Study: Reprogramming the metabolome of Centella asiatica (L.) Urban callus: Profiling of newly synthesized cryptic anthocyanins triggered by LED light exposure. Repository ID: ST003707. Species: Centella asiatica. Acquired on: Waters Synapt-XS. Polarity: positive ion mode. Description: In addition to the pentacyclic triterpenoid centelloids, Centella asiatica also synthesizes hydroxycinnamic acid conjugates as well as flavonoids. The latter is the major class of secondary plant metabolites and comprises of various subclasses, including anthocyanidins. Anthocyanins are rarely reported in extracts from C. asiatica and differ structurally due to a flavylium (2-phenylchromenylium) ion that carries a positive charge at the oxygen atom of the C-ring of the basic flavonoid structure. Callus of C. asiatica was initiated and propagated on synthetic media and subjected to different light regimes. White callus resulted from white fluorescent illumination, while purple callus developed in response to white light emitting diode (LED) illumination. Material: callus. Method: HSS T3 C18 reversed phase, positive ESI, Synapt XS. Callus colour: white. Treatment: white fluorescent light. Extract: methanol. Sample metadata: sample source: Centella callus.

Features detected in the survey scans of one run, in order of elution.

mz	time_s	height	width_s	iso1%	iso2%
279.113	3	2.2e3	20	-	-
423.985	40	1.4e3	3	-	-
425.983	40	9.5e2	3	-	-
242.017	40	1.5e4	5	-	-
226.001	40	3.2e3	5	16	9
371.984	40	1.0e3	5	-	-
244.016	40	4.5e3	5	14	9
243.018	41	4.9e3	5	-	-
225.004	41	3.1e3	5	-	-
265.034	41	6.1e4	3	30	29
224.004	41	1.1e4	5	-	-
439.964	41	1.1e3	5	-	-
353.969	41	9.4e2	5	-	-
151.046	42	5.0e4	6	18	15
110.016	42	1.4e4	5	-	-
192.077	42	3.8e3	5	22	18
112.015	42	2.2e3	5	-	-
269.032	42	1.1e3	5	-	-
208.055	42	6.1e3	6	8	-
142.108	42	2.5e3	5	-	-
111.017	42	2.4e3	5	-	-
234.978	42	1.0e3	4	21	-
395.003	42	9.7e2	6	-	-
167.025	42	2.7e4	6	-	-
185.037	42	3.9e3	6	7	-
283.012	42	3.8e3	5	10	16
257.996	43	1.4e4	5	16	14
125.995	43	8.7e3	6	3	-
281.013	43	2.7e4	5	17	-
239.982	43	1.9e4	5	16	14
296.992	43	7.2e3	3	-	-
273.975	43	4.6e3	3	-	-
369.949	43	1.9e3	4	22	-
168.027	43	1.3e3	6	-	-
410.981	43	1.2e3	4	35	-
297.992	43	1.1e3	4	-	-
499.917	43	9.7e2	2	30	24
154.016	43	1.2e3	5	-	-
387.963	43	1.2e3	4	20	22
214.931	43	1.1e3	3	-	-
255.961	44	8.6e3	3	7	3
295.989	44	2.9e3	5	-	-
216.966	44	1.1e3	5	-	-
182.001	44	2.6e3	5	-	-
311.969	44	1.5e3	3	-	-
385.929	44	9.2e2	3	-	-
147.124	44	1.3e3	2	-	-
175.132	44	9.0e4	2	6	1
156.088	44	5.0e3	2	9	-
300.118	44	9.4e2	2	-	-
158.104	44	9.3e2	1	-	-
281.070	45	1.0e3	1	24	-
164.086	46	4.5e3	3	9	-
212.859	46	2.8e3	1	-	-
196.883	46	1.5e3	1	-	-
338.210	46	1.2e3	3	-	-
235.074	46	4.5e3	3	8	-
197.115	46	2.8e3	3	-	-
232.006	46	1.1e3	3	-	-
219.099	46	9.3e2	3	-	-
403.009	46	9.4e2	3	11	32
190.925	46	1.8e3	3	-	-
251.049	47	8.1e3	3	-	-
274.894	47	5.8e3	3	4	23
189.173	47	5.6e3	3	-	-
258.918	47	3.1e3	3	-	-
342.886	47	1.4e3	3	-	-
253.047	47	1.3e3	3	-	-
319.043	47	1.1e3	3	-	-
426.854	47	1.1e3	3	-	-
335.016	47	1.0e3	3	-	-
213.090	47	1.3e4	3	7	7
206.901	47	2.6e3	3	-	-
358.860	47	1.4e3	3	-	-
442.829	47	9.7e2	3	-	-
212.867	47	5.7e3	2	-	-
196.891	47	2.6e3	2	-	-
174.909	47	1.2e3	2	-	-
364.827	47	1.2e3	1	-	-
280.859	47	1.1e3	1	-	-
214.866	47	1.0e3	2	-	-
292.867	47	1.3e3	3	-	-
290.869	48	4.9e3	2	-	-
223.004	49	8.2e3	1	-	-
207.029	49	3.7e3	1	-	-
243.201	49	9.7e3	1	9	30
189.149	49	2.5e3	1	8	-
104.114	49	1.7e3	1	-	-
185.046	49	1.5e4	1	5	6
169.071	49	2.1e3	1	-	-
214.075	49	4.5e3	2	-	-
203.165	49	1.3e3	2	-	-
156.088	49	9.8e2	2	-	-
147.088	49	9.9e3	1	7	-
176.118	49	3.4e3	1	-	-
148.071	50	4.2e3	1	-	-
455.150	50	2.5e3	2	16	11
159.088	50	1.9e3	1	-	-
229.075	50	7.8e3	1	8	7
219.042	50	4.6e3	2	7	9
286.113	50	4.4e3	2	14	-
203.067	50	3.7e3	1	-	-
213.099	50	1.7e3	1	-	-
191.117	50	6.6e4	2	8	1
432.203	51	3.7e3	4	19	-
490.212	51	2.2e3	4	-	-
174.089	51	1.8e3	2	-	-
446.220	51	1.6e3	3	22	-
325.137	51	3.7e3	3	15	-
363.095	52	1.5e3	1	-	-
342.165	52	1.3e3	3	-	-
522.242	52	1.2e3	3	22	-
525.160	52	1.1e3	1	17	-
543.172	52	5.5e3	4	17	12
289.113	52	1.0e3	2	19	-
458.220	52	4.9e3	2	18	-
476.230	52	3.9e3	2	18	-
527.197	52	1.7e3	5	21	-
705.238	52	1.2e3	2	20	-
238.108	52	3.0e3	3	9	-
360.176	53	1.7e4	4	13	3
204.102	53	6.5e3	2	11	-
404.206	53	3.9e3	4	14	3
238.110	53	2.4e3	2	11	-
222.114	53	1.6e3	2	-	-
348.095	53	1.4e3	2	15	-
291.152	53	1.6e3	2	-	-
186.090	53	1.5e3	2	-	-
229.136	53	1.3e3	2	-	-
381.108	53	1.9e5	4	8	6
366.136	53	4.7e3	5	-	-
219.114	53	3.2e3	2	-	-
176.113	53	2.4e3	1	-	-
260.072	54	3.0e3	2	-	-
277.123	54	2.3e3	2	-	-
707.272	54	2.0e3	4	23	9
723.248	54	1.4e3	2	-	-
365.132	54	5.0e4	5	-	-
146.104	54	7.4e3	2	-	-
351.095	54	1.5e3	2	-	-
367.137	54	1.0e3	6	14	-
533.195	54	1.0e3	2	37	-
282.139	54	9.8e2	1	-	-
362.123	54	9.1e2	2	-	-
175.132	54	1.2e4	2	-	-
478.194	54	4.4e3	1	18	-
349.160	54	3.8e3	2	-	-
203.118	54	2.3e3	1	-	-
263.036	54	1.2e3	1	-	-
249.056	54	9.4e2	1	-	-
174.099	55	6.0e3	3	-	-
205.134	55	2.4e3	1	14	-
275.154	55	1.7e3	1	-	-
337.114	55	1.4e3	2	-	-
454.181	55	1.2e3	2	-	-
219.150	55	9.3e2	2	-	-
275.157	55	1.1e3	2	-	-
305.050	55	1.1e4	2	9	8
284.118	55	2.7e3	2	-	-
233.131	55	1.7e4	2	10	-
308.113	55	1.5e4	2	12	-
384.178	55	3.5e3	2	16	-
332.158	55	3.4e3	2	17	-
289.075	55	2.1e3	2	-	-
210.077	55	1.6e3	2	17	-
216.109	55	1.0e3	2	-	-
346.074	55	9.9e2	2	-	-
235.136	56	2.9e4	2	11	-
460.236	56	8.6e3	3	20	-
172.073	56	5.4e3	2	9	-
158.101	56	3.7e3	2	-	-
226.172	56	3.2e3	2	-	-
524.234	56	2.0e3	2	-	-
467.115	56	1.0e3	2	28	-
423.121	56	1.0e3	2	31	-
374.136	56	9.6e2	2	27	-
165.066	56	9.4e2	2	-	-
182.095	56	1.1e4	2	9	-
254.180	56	9.0e3	2	13	-
241.173	56	3.9e3	2	15	-
229.172	56	3.4e3	2	15	-
176.125	56	1.3e3	2	-	-
148.054	56	9.8e2	2	-	-
231.007	56	3.3e4	3	5	7
215.033	56	1.4e4	3	7	2
268.966	57	1.3e3	4	-	-
474.254	57	1.3e3	2	25	12
611.108	57	1.2e3	5	23	19
361.180	61	1.2e3	16	-	-
362.124	62	9.3e2	4	31	-
348.095	72	1.6e3	2	18	-
224.146	73	1.3e3	3	18	-
460.236	74	8.2e3	2	18	-
305.049	75	1.4e3	1	16	-
284.119	75	2.0e3	2	-	-
349.160	75	1.7e3	1	-	-
231.008	76	9.9e3	3	-	-
172.073	76	5.2e3	2	7	-
210.077	76	4.5e3	3	8	-
190.086	76	1.1e3	2	-	-
233.131	76	1.8e4	2	10	-
175.122	76	1.8e4	2	8	1
308.114	76	1.7e4	2	14	6
192.101	76	1.2e3	2	-	-
245.132	76	9.4e2	2	-	-
235.136	76	6.3e4	2	10	-
182.095	76	5.6e4	1	8	-
148.054	76	8.7e3	2	6	6
162.070	76	8.3e3	2	6	3
268.125	76	8.0e3	2	16	6
165.066	76	4.2e3	2	-	-
158.101	76	3.9e3	2	10	-
332.158	76	3.3e3	2	21	-
150.070	76	2.5e3	2	-	-
374.138	76	9.5e2	2	-	-
215.033	76	6.4e3	3	-	-
524.235	76	2.6e3	2	25	5
237.148	76	1.0e3	2	-	-
229.171	77	4.3e3	4	-	-
175.130	78	4.0e3	3	-	-
226.171	78	4.7e4	2	12	1
381.108	78	8.3e3	4	-	-
209.144	78	3.5e3	2	13	-
241.172	78	5.8e3	5	-	-
231.102	78	4.1e3	2	-	-
365.133	78	3.8e3	4	-	-
247.077	78	3.3e3	2	9	-
358.139	80	1.4e3	2	20	-
246.163	80	1.3e3	2	-	-
254.181	81	6.7e4	2	10	1
374.136	81	5.1e3	2	16	-
334.185	81	1.2e3	2	-	-
474.254	82	2.0e4	3	18	4
237.104	82	1.9e3	2	17	-
344.122	83	4.1e3	3	15	4
263.089	84	2.1e3	2	12	8
231.151	84	1.1e3	3	23	-
360.177	86	3.3e3	4	17	6
160.120	87	6.3e3	2	7	-
277.208	87	1.2e3	2	-	-
237.105	87	1.2e3	3	-	-
474.255	88	2.1e4	3	-	-
475.257	89	3.7e3	3	24	6
418.165	89	5.6e3	2	19	3
456.241	90	1.3e3	3	-	-
176.106	90	1.2e3	3	-	-
212.119	90	4.2e3	3	11	-
184.075	90	1.2e3	2	-	-
195.091	91	2.4e3	3	14	-
258.163	91	1.3e3	3	14	13
185.106	91	1.2e3	3	-	-
195.128	92	5.4e3	3	11	-
254.180	92	2.0e5	3	10	1
371.267	92	3.7e3	3	19	-
255.117	94	9.1e2	3	-	-
221.109	95	1.6e3	3	-	-
312.152	95	1.0e3	3	-	-
384.251	95	6.1e3	3	18	3
270.175	96	6.1e3	3	-	-
275.130	96	4.2e3	3	-	-
291.106	96	3.8e3	3	11	9
253.146	96	2.7e3	3	12	-
199.123	96	1.2e3	3	-	-
279.114	97	1.3e3	10	-	-
360.177	97	2.1e3	14	-	-
298.137	98	1.5e3	3	-	-
155.093	99	5.3e3	3	11	-
347.170	100	4.2e3	3	18	-
185.106	100	1.2e3	3	-	-
203.155	100	1.1e3	3	-	-
189.137	100	1.0e3	4	-	-
176.105	101	2.0e3	3	-	-
256.196	102	2.3e3	3	12	-
251.169	103	6.8e3	2	13	-
162.071	104	9.7e2	3	-	-
342.166	107	2.4e3	3	18	5
322.151	107	5.3e3	2	17	3
166.099	107	1.4e3	24	-	-
298.136	109	1.1e3	3	15	-
426.228	111	1.4e3	8	-	-
472.183	112	1.3e3	4	-	-
313.156	112	1.9e3	6	27	-
401.268	113	1.1e3	3	25	-
611.225	113	1.7e3	6	27	-
312.152	113	1.9e4	6	-	-
231.067	113	2.4e3	6	-	-
317.107	113	1.7e3	7	-	-
333.082	113	2.3e3	7	14	-
249.079	113	2.0e3	7	13	-
245.114	114	3.7e3	3	13	5
356.176	114	9.3e2	10	-	-
247.147	117	1.1e3	3	-	-
281.170	119	2.6e3	2	18	-
263.158	120	9.5e2	2	23	-
259.148	120	1.7e3	2	16	-
391.116	121	1.4e3	3	-	-
347.123	122	1.5e3	3	-	-
363.096	122	1.0e3	3	11	12
342.165	122	2.1e3	2	16	-
347.127	122	9.7e2	2	-	-
243.098	123	9.1e2	2	-	-
199.123	124	8.0e3	2	9	-
311.147	124	1.5e3	2	-	-
308.157	124	1.6e3	2	20	11
456.220	125	2.7e3	1	25	9
465.222	125	1.9e3	1	33	-
386.173	125	4.5e3	2	19	3
622.282	126	1.6e3	2	-	-
508.239	126	1.6e3	2	25	-
166.099	126	2.4e5	2	8	1
120.089	126	1.4e4	2	7	-
149.071	126	3.6e3	2	14	-
207.129	126	1.4e3	2	-	-
611.226	127	2.5e3	3	33	9
361.188	127	1.4e3	2	28	-
460.217	127	1.5e5	2	16	2
245.114	127	1.1e4	2	10	5
410.205	127	3.4e3	1	22	-
181.111	127	3.0e3	1	10	-
358.241	127	1.2e3	2	-	-
357.240	127	7.2e3	2	18	3
434.257	127	1.4e3	2	21	-
303.187	128	9.3e2	1	23	-
290.109	129	1.3e3	4	-	-
317.108	130	1.7e4	5	10	-
543.215	130	4.5e3	5	-	-
213.056	130	1.5e3	5	-	-
231.067	130	1.5e4	5	8	-
333.083	130	6.0e3	6	15	11
312.154	130	1.1e5	5	10	2
227.120	130	2.1e4	4	9	2
479.139	130	1.3e4	3	17	4
392.211	130	7.1e3	5	22	4
461.128	130	3.9e3	3	18	6
443.116	130	1.5e3	4	-	-
497.151	130	1.1e4	4	17	5
453.232	130	3.6e3	3	22	5
357.108	130	1.9e3	4	24	-
339.095	130	1.2e3	4	21	-
290.107	130	1.1e3	3	-	-
249.079	130	6.1e3	5	-	-
277.112	130	3.6e3	5	14	-
525.184	130	1.6e3	3	21	-
521.237	131	4.4e3	3	24	6
544.219	131	1.1e3	5	-	-
169.110	136	2.3e3	11	16	-
611.224	139	9.2e2	5	30	-
279.116	142	1.3e3	3	-	-
317.108	148	1.6e4	11	-	-
472.174	148	1.1e3	7	-	-
333.083	149	3.8e3	13	-	-
228.123	151	1.7e3	11	-	-
277.112	151	2.6e3	18	-	-
227.121	151	1.7e4	10	-	-
312.154	152	7.5e4	18	10	2
479.140	152	5.9e3	9	21	-
497.151	152	5.2e3	9	21	6
461.130	152	1.9e3	16	-	-
318.111	152	1.5e3	12	-	-
290.108	152	1.0e3	15	-	-
521.237	152	3.3e3	9	23	8
357.108	152	1.1e3	9	-	-
453.232	152	2.3e3	7	35	-
543.217	153	3.7e3	9	-	-
321.142	158	2.7e3	8	-	-
361.138	158	8.2e3	8	14	-
377.113	158	2.4e3	7	-	-
303.130	159	3.6e3	7	14	3
213.056	159	1.1e3	16	-	-
356.183	160	4.8e3	9	-	-
249.079	160	4.5e3	18	-	-
339.153	160	2.7e3	8	-	-
231.068	160	1.0e4	18	10	-
565.267	160	1.6e3	7	29	-
206.061	161	1.6e3	7	11	-
220.135	167	6.0e3	13	-	-
357.239	167	1.4e3	5	23	-
385.247	175	1.2e3	3	16	-
362.141	187	1.4e3	17	-	-
304.134	187	1.3e3	16	-	-
321.142	188	6.8e3	16	-	-
339.153	188	5.7e3	16	-	-
249.079	188	2.3e3	16	-	-
357.186	188	1.7e3	14	-	-
377.113	188	2.5e3	18	16	11
322.145	189	9.4e2	14	-	-
356.181	189	1.3e4	13	-	-
231.068	189	4.5e3	16	-	-
361.138	189	1.2e4	16	-	-
303.130	189	1.0e4	14	-	-
162.070	190	3.4e3	6	-	-
201.139	193	1.0e3	5	-	-
340.157	196	9.2e2	17	-	-
247.147	200	9.4e2	10	17	-
228.152	202	1.5e3	6	-	-
206.117	211	4.0e3	7	-	-
188.086	211	2.4e4	6	11	-
205.113	212	3.9e4	6	-	-
408.160	212	1.1e3	5	-	-
543.261	214	2.0e4	8	-	-
